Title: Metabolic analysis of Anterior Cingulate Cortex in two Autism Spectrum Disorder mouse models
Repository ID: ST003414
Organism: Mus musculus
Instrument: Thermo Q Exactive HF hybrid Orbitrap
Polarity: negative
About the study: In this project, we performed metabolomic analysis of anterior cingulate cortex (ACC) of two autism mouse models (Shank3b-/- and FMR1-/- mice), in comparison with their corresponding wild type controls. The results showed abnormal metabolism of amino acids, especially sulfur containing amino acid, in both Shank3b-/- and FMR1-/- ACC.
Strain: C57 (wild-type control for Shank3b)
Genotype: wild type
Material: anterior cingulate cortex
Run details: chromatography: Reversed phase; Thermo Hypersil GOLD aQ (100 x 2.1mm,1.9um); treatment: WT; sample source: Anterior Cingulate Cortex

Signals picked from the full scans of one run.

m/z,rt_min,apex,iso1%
471.3353,13.66,2.9e5,30
381.3424,13.66,2.7e5,-
237.1866,13.67,8.5e5,16
311.2236,13.67,6.7e5,23
455.3040,13.67,1.2e5,-
255.1972,13.69,8.8e5,-
313.1487,13.69,2.3e5,-
397.1699,13.69,1.5e5,-
285.2442,13.70,5.8e5,-
327.1645,13.70,1.9e5,-
115.9160,13.70,1.4e5,-
285.9567,13.70,1.1e5,-
335.1903,13.70,1.1e5,-
115.9430,13.71,3.3e5,-
317.1797,13.71,1.1e5,-
160.9725,13.71,1.0e5,-
309.1750,13.72,2.9e5,-
343.2286,13.74,9.4e5,29
149.0100,13.75,7.8e5,-
315.2550,13.75,2.8e5,-
115.8996,13.75,2.5e5,-
166.0409,13.75,1.1e5,-
257.2128,13.77,1.2e6,19
165.0413,13.77,9.8e5,-
116.9527,13.77,1.2e5,-
278.2494,13.77,3.5e5,26
429.2768,13.77,3.3e5,24
591.4136,13.77,1.6e5,-
297.2636,13.77,1.3e5,-
264.1974,13.77,1.2e5,-
516.2742,13.77,1.0e5,-
381.3482,13.78,3.4e5,20
115.9442,13.78,3.2e5,-
654.4215,13.78,3.0e5,37
369.1381,13.78,2.0e5,-
381.1772,13.78,1.1e5,-
287.2234,13.79,2.9e5,-
381.0855,13.79,2.8e5,-
381.3548,13.79,2.5e5,28
293.1803,13.79,1.9e5,-
